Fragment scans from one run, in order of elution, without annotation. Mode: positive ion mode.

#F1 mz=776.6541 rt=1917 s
mz,intensity
86.0300,111
146.9220,193
184.0470,999
315.3451,64
316.3760,47
571.5790,118
593.6470,289
652.6921,275
717.5590,168
776.6470,320

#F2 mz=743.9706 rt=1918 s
mz,intensity
184.0690,958
412.8170,429
427.9081,248
454.7780,509
469.6780,356
496.9820,447
511.7510,516
538.8820,851
578.8860,139
621.0020,999

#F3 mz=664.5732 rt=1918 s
mz,intensity
439.2330,112
440.2271,169
495.3390,383
496.3130,999
513.8041,58
540.9160,64
551.3330,188
552.3890,880
608.4760,600
647.5610,160

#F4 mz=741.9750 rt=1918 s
mz,intensity
184.1010,999
185.1471,275
410.7510,487
467.7450,352
494.8400,256
509.5260,197
509.9370,465
536.8740,776
537.2361,342
618.8030,769

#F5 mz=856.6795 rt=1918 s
mz,intensity
86.0220,86
146.8800,66
184.0921,999
185.0500,212
185.9630,78
653.5510,41
675.6280,319
799.5460,130

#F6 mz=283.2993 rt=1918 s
mz,intensity
55.0001,104
88.0891,376
142.0360,999

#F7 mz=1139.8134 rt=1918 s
mz,intensity
253.1890,157
265.2390,999
282.1871,476
283.3470,326
617.6350,200
633.7480,189
634.7540,786
635.2350,271
635.6580,563
649.8400,155

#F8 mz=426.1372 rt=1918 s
mz,intensity
101.0550,182
228.8920,999
271.0220,486
289.0240,171
348.9540,291
354.7391,108
355.7080,884
369.6510,159
383.7390,192
384.0610,105

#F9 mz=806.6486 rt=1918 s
mz,intensity
86.1131,67
146.9690,42
184.0831,999
623.5270,139
747.5601,63
806.6550,131

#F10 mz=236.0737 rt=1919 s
mz,intensity
57.0000,461
57.9961,195
95.0331,765
104.0460,359
104.9690,185
141.0070,843
179.1210,167
180.0851,493
218.8570,936
219.1951,999

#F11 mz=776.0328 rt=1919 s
mz,intensity
184.1320,803
386.6860,377
428.7930,335
470.8660,561
512.8740,999
516.8491,437
544.8420,393
581.0161,362
608.0830,393
717.8810,437

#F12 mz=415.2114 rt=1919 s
mz,intensity
71.0150,50
73.0431,77
85.0460,61
91.0340,58
119.0731,999
120.1050,595
128.9901,51
146.9870,57
216.1750,75
346.0080,80

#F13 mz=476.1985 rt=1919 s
mz,intensity
88.0480,486
123.1440,302
142.0310,999
202.0721,355
227.0700,532
240.9970,363
298.1650,324
300.0750,326
301.0360,436
372.0651,569

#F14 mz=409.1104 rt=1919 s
mz,intensity
69.0160,64
83.0950,76
85.0971,83
135.0250,52
228.9391,999
271.0251,900
307.1880,52
349.9640,51
352.8760,60
391.3540,70

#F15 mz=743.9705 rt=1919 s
mz,intensity
125.0471,43
184.0730,780
184.9940,104
286.2751,999
414.8971,46
456.8250,47
498.7570,44
540.9440,107
580.7820,42
622.8690,156

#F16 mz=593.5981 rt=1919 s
mz,intensity
104.0630,145
105.0660,57
123.0500,64
260.1540,44
309.2990,595
310.3310,999
327.3800,567
425.2630,53
426.4590,45
485.1031,71

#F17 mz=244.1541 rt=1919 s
mz,intensity
54.9041,627
72.9350,212
83.0711,999
157.8511,47
159.9180,162
188.0270,55
216.0530,82
226.2220,55

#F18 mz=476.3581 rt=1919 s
mz,intensity
149.0271,578
167.0721,509
221.1040,766
225.0390,804
239.0350,999
295.1400,830
299.0391,821
355.0970,154
369.2050,746
381.3560,317

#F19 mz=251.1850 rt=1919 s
mz,intensity
56.9871,601
58.9950,567
60.0290,180
98.9940,145
101.0360,209
150.0560,186
196.0880,312
224.1620,217
234.0920,552
235.1110,999

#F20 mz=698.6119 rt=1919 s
mz,intensity
148.9570,42
167.0720,51
221.1070,137
225.0851,142
239.0360,198
294.8570,46
298.9880,77
368.9310,59
369.3560,51
394.4160,999

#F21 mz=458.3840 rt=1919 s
mz,intensity
70.9720,128
109.0380,116
121.0021,111
127.1050,999
139.0380,141
152.9631,193
181.0551,475
185.0890,189
199.0910,245
203.0880,715

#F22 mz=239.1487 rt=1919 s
mz,intensity
56.9781,428
59.0020,275
68.9790,261
80.9990,194
83.0910,196
95.0360,375
135.1570,311
149.0630,254
219.9651,406
237.1330,999

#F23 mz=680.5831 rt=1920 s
mz,intensity
381.2820,110
383.1960,132
407.3930,144
439.0570,46
495.1501,355
495.4961,163
551.3600,820
575.4540,68
607.5100,999
663.4741,370

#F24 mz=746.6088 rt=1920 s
mz,intensity
184.0560,999
185.0380,156
287.2180,41
606.5931,90
623.5250,62

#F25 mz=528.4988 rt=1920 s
mz,intensity
85.1201,77
102.0960,999
184.0201,260
510.5611,62

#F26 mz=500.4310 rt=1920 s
mz,intensity
74.0331,999
102.0441,41
185.0840,66
203.0740,179
444.2701,49
447.3350,41

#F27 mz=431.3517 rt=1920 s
mz,intensity
72.9741,288
91.0471,283
151.0921,177
165.0870,311
167.0040,999
193.0021,210
207.1581,168
343.0120,186
361.1190,748
385.4271,183

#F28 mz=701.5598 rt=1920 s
mz,intensity
133.1301,62
184.0450,999
185.0670,115
222.9930,41

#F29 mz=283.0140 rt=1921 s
mz,intensity
55.0300,108
142.0331,999

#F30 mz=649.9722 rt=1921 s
mz,intensity
282.1861,199
423.7811,192
465.8931,270
480.7561,177
507.9970,393
508.6150,152
522.8331,258
549.9280,442
559.4610,156
631.6360,999

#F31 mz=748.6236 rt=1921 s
mz,intensity
184.1100,999
185.0510,68
186.0960,60
607.5861,54
624.6011,204

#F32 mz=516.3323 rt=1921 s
mz,intensity
74.0060,218
85.0321,217
88.0940,246
109.1100,248
119.1180,999
327.1340,766
355.3490,920
355.6741,411
443.3941,214
459.5440,254

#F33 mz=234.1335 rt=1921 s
mz,intensity
42.9120,108
44.9370,224
54.9650,161
71.0430,92
82.9591,171
89.0630,89
111.0600,565
155.0941,671
173.0250,961
217.0531,999

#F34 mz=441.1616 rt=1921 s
mz,intensity
99.0620,999
159.0320,190
181.0670,103
199.0460,50
265.1230,63
315.0930,78
352.1721,363
356.8850,89
370.9450,56
381.3401,148

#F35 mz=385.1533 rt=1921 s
mz,intensity
72.9980,282
90.9790,319
149.1000,308
223.0740,316
225.0070,774
226.0170,531
227.0360,999
240.9740,728
296.9861,277
358.6890,284

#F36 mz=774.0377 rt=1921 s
mz,intensity
183.9441,999
225.0611,669
238.9700,878
299.0901,324
465.9420,365
480.8021,360
507.9350,919
511.9610,753
539.8591,407
712.9901,358

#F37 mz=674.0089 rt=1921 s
mz,intensity
381.6770,643
396.4651,377
423.7250,372
438.8430,313
465.7520,414
480.6710,310
507.9931,704
522.9060,652
550.0031,999
582.1130,360

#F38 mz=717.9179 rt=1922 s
mz,intensity
184.0661,795
386.7761,896
401.7331,335
428.9810,428
470.8360,503
512.9041,999
516.8860,399
544.8800,388
580.8690,474
608.0640,561

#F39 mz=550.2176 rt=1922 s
mz,intensity
222.0060,155
225.0180,140
239.0901,167
241.0271,159
356.8880,160
384.7780,999
426.7850,615
468.8280,322
497.2510,174
510.8990,141

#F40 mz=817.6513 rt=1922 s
mz,intensity
147.0611,64
184.0441,999
185.0780,177
186.0531,118
634.6210,74
671.7230,41
693.8030,42
758.5131,112

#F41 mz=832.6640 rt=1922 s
mz,intensity
86.1140,124
147.0580,112
184.0510,999
185.0580,101
627.5560,73
649.5960,675
773.6250,245

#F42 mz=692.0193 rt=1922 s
mz,intensity
184.0771,246
423.6681,400
425.0250,232
438.7200,373
465.8060,261
507.8600,278
522.9321,789
550.1641,999
581.8990,279
631.9081,363

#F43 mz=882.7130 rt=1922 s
mz,intensity
102.1220,42
104.1160,60
105.0280,43
184.0580,999
185.0570,200
186.0300,161
284.0050,48
305.9880,282
667.5690,44
699.6111,55

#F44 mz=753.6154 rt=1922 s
mz,intensity
184.1171,999
185.0240,296
186.0670,133
570.6360,116

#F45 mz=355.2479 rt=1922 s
mz,intensity
57.0371,121
73.0051,655
91.0390,615
95.0790,67
149.0760,45
193.0821,45
249.1931,157
267.1530,81
268.9431,120
284.9840,999

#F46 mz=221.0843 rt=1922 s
mz,intensity
73.0201,146
75.1080,69
91.0890,175
92.9960,111
149.0441,999
177.1601,71
208.9440,69

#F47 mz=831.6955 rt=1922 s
mz,intensity
86.0500,112
146.9081,139
184.1400,748
185.0591,103
628.4830,66
649.5781,69
650.5861,999
774.6130,401

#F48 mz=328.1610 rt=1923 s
mz,intensity
56.9520,124
69.0960,56
72.9371,91
84.9911,61
99.0860,188
221.1360,840
224.9760,369
229.2341,54
233.9690,71
239.0600,999

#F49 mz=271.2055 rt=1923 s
mz,intensity
54.9270,337
57.0020,642
88.0750,544
98.9731,426
109.1000,413
129.9721,337
142.1190,999
189.1150,326
211.0250,493
253.2330,343

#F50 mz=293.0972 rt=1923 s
mz,intensity
57.0010,126
58.9270,107
82.9950,73
95.0950,83
101.0920,999
123.0470,751
148.9980,366
176.9380,100
197.1840,104
257.2220,79

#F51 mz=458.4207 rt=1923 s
mz,intensity
127.1410,999
147.1140,117
153.0950,199
181.1450,479
185.0230,194
198.9310,386
203.1390,325
308.2340,934
315.1600,155
402.4120,167

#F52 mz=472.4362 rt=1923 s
mz,intensity
74.1071,391
82.9920,419
102.0980,999
127.0380,537
149.0760,528
198.9180,394
231.0480,817
302.3481,397
356.7470,782
454.3630,526

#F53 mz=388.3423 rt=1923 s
mz,intensity
56.9680,132
71.0200,159
101.0310,257
111.0160,424
129.0480,999
147.0450,548
227.0470,91
228.0480,64
241.0541,49
355.0770,100

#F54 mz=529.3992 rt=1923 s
mz,intensity
104.0810,751
184.1351,999
511.4530,217

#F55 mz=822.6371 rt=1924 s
mz,intensity
184.0381,999
639.5701,101
763.6020,101

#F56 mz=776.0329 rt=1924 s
mz,intensity
428.7510,635
429.8021,719
471.8900,506
512.7610,620
513.7820,694
516.9391,528
528.8810,566
608.9310,999
718.8330,553
719.1901,621

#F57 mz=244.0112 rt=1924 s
mz,intensity
54.9810,839
56.9481,53
72.9781,207
81.0830,45
83.0441,999
157.8350,47
159.9180,119
188.0791,52
216.0970,74
226.1070,55

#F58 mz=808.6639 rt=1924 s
mz,intensity
86.0601,76
146.9261,113
184.0500,999
603.5920,77
625.5931,264
749.5781,136

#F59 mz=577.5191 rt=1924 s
mz,intensity
66.9791,429
70.9731,640
81.0771,999
83.1180,612
85.1050,605
97.0660,958
109.0010,912
135.1111,452
239.2170,473
265.2420,835

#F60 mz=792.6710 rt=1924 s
mz,intensity
184.0401,999
262.2401,50
264.3070,140
314.3491,56
315.3900,118
651.7180,48
733.5161,75
792.6721,104

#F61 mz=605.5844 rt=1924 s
mz,intensity
80.9710,121
83.0701,66
97.1181,64
109.1500,73
225.1870,75
265.1840,110
299.2670,852
346.3720,999
570.5781,811
605.5800,666

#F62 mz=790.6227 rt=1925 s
mz,intensity
86.0760,49
184.1431,999
185.0551,215
186.0750,101
607.5220,40
731.5681,47

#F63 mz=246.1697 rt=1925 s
mz,intensity
54.9100,108
69.0090,512
72.9991,68
83.0000,50
97.0430,84
113.9250,91
115.0051,999
157.9921,48
161.9260,300
215.8050,48

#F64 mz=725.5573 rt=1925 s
mz,intensity
86.0280,128
146.9330,51
502.5210,56
542.5580,999
601.4800,56
666.5300,760

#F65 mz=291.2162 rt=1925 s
mz,intensity
56.9160,738
59.0370,398
80.9290,259
95.0500,205
101.0480,175
105.0750,237
121.0360,999
122.9130,182
196.9451,336
273.1090,306

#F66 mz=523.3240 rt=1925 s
mz,intensity
81.0150,131
95.1080,156
96.9980,106
104.0880,315
123.1561,106
184.0840,524
184.9370,81
462.9890,89
463.3630,999
505.2000,146

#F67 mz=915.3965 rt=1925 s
mz,intensity
142.0680,999
159.0730,108
389.4171,105
542.6210,107
631.3460,242
647.5950,271
732.6890,112
771.2810,213
771.6161,133
830.5751,179

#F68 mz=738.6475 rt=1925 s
mz,intensity
86.0770,50
109.0720,41
184.0891,999
185.0370,194
186.0790,111
313.3790,108
330.2690,43
467.4070,121
599.5620,149
681.5180,57

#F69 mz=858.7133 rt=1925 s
mz,intensity
86.0660,107
104.1341,41
146.9410,65
184.0621,999
185.0081,291
186.0421,214
675.5131,380
799.5421,84

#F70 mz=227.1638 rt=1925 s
mz,intensity
54.9870,999
57.0180,44
69.0400,59
72.9850,175
83.0041,455
100.0380,69
121.1130,50
209.1960,68

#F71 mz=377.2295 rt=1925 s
mz,intensity
57.0430,129
88.0430,121
102.1320,465
104.9400,203
134.9690,136
143.1461,121
173.0951,110
179.1960,184
282.8531,100
336.1520,999

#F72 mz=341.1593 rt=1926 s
mz,intensity
54.9400,149
57.0160,131
71.0831,88
73.0011,643
81.1160,83
91.0770,556
95.0881,50
99.0810,999
324.8590,125
325.1920,97

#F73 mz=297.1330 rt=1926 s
mz,intensity
54.9790,486
57.0261,400
73.0031,331
81.0080,334
85.1020,231
91.0600,276
225.0880,474
227.0251,999
228.9700,281
283.0290,244

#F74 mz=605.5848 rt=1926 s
mz,intensity
68.9740,104
81.0580,100
95.1061,159
109.1470,114
265.2210,129
299.2950,578
300.3630,753
346.2380,355
347.3530,719
571.5701,999

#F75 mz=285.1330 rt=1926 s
mz,intensity
56.9670,510
70.9590,269
88.0750,550
99.1340,957
142.1500,999
143.0050,485
144.0540,728
159.9840,358
160.9020,289
269.0560,382

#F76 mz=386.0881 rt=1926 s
mz,intensity
73.0510,256
74.0060,263
99.1190,276
221.1890,257
222.0831,281
225.0210,835
226.0950,880
239.1440,338
240.0401,438
357.7600,999

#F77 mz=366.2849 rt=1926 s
mz,intensity
56.9840,999
58.8950,554
71.0450,257
82.9511,365
97.1210,221
101.0920,826
115.0080,213
157.1681,382
270.9950,263
349.3801,382

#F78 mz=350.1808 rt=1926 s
mz,intensity
133.0780,577
143.0450,468
147.1250,337
161.0900,579
163.9911,448
171.0130,848
206.0051,586
234.2320,429
252.0810,565
294.2450,999

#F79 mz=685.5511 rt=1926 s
mz,intensity
184.1110,94
225.1020,146
354.7100,65
355.0791,86
358.9990,202
360.0280,155
429.0180,94
430.1420,178
570.5671,999
667.7371,90

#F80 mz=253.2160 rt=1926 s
mz,intensity
57.0400,431
68.9220,229
95.0400,301
97.0600,274
99.0050,582
123.0350,263
140.9621,393
179.0630,318
197.2240,999
229.0370,724

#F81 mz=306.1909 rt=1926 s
mz,intensity
70.9320,61
73.0650,80
88.0100,84
99.0350,999
113.0761,41
163.9510,51
165.0190,68
190.1670,43
264.0721,55
288.0941,93

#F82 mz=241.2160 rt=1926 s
mz,intensity
54.9601,814
56.9841,923
69.0101,791
83.0170,999
95.1331,449
104.9490,502
111.0850,515
121.0131,524
185.1370,728
223.1540,936

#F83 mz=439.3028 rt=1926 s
mz,intensity
57.0431,79
327.0930,990
379.3240,118
383.1121,999

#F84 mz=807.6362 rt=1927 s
mz,intensity
86.0680,81
147.0220,65
184.1120,999
185.0220,138
602.6050,49
624.5740,277
748.5891,143

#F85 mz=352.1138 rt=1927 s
mz,intensity
54.9000,70
71.0430,46
95.0310,46
99.1040,999
101.1090,97
335.1760,55

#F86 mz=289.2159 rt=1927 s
mz,intensity
56.9610,223
95.1280,218
99.0591,999
109.0630,207
121.0510,261
187.0681,171
191.1200,145
200.9881,150
229.1680,209
271.1100,348

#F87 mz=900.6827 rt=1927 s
mz,intensity
146.8860,175
184.0661,143
695.7671,162
717.6851,552
841.6840,999

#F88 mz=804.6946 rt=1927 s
mz,intensity
86.1131,113
147.0271,188
184.0260,999
185.0301,192
495.3170,118
551.3240,133
607.5190,119
621.5130,944
745.4890,328
804.6901,209

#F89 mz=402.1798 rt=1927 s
mz,intensity
99.0330,999
100.0560,331
171.1310,278
185.0111,160
222.1171,253
225.0930,318
226.0020,509
239.0901,272
240.0341,314
296.1380,401

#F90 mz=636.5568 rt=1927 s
mz,intensity
81.0711,133
184.1340,454
337.3670,800
339.2760,999
400.6700,210
442.9280,130
511.9191,131
538.8340,194
601.4800,668
620.8741,213

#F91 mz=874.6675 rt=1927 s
mz,intensity
146.9690,79
183.9881,599
314.2660,226
669.6680,79
691.6230,429
815.7010,999
874.6641,461

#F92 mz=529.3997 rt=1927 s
mz,intensity
102.0351,174
104.1441,764
105.1150,228
121.1401,59
122.9411,76
184.0771,999
185.1330,235
369.2860,370
474.4770,116
512.4570,285

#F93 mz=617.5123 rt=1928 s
mz,intensity
251.0570,338
262.2610,999
263.2730,969
265.2800,235
357.7420,272
385.7031,806
427.3071,202
469.8560,328
470.2980,255
511.8550,262

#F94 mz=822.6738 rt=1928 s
mz,intensity
184.1111,999
639.5731,125
763.6310,103
822.6661,152

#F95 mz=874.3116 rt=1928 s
mz,intensity
95.0691,75
146.9691,53
183.8850,133
184.1920,142
313.9370,126
314.2661,999
315.2801,51
464.1310,47
691.5820,210
815.6440,223

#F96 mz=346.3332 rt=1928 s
mz,intensity
54.9980,289
81.0230,365
83.0571,222
87.0050,276
99.0981,999
102.0090,243
121.0060,326
135.0220,287
212.9471,229
246.0860,260

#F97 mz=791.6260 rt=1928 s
mz,intensity
86.0520,108
184.0580,782
185.1060,199
186.0950,141
314.3650,999
650.6130,98
667.8370,43
732.5490,296
774.4321,273

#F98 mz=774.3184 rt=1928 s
mz,intensity
384.8440,663
426.8150,645
468.8900,596
510.9261,999
514.9160,507
542.8961,465
578.9370,424
593.5671,423
652.5870,444
715.9800,622

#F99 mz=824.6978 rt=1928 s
mz,intensity
86.0820,125
146.9651,75
184.0461,709
264.3070,198
278.2700,57
640.5780,113
641.6350,999
644.7711,57
765.6440,606
824.7000,272

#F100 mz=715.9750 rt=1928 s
mz,intensity
384.7631,788
426.8191,959
441.8570,441
468.8871,849
483.9390,424
510.8960,999
514.8560,451
542.9091,423
578.9250,736
606.0060,585

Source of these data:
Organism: Homo sapiens
MS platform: Orbitrap Eclipse
This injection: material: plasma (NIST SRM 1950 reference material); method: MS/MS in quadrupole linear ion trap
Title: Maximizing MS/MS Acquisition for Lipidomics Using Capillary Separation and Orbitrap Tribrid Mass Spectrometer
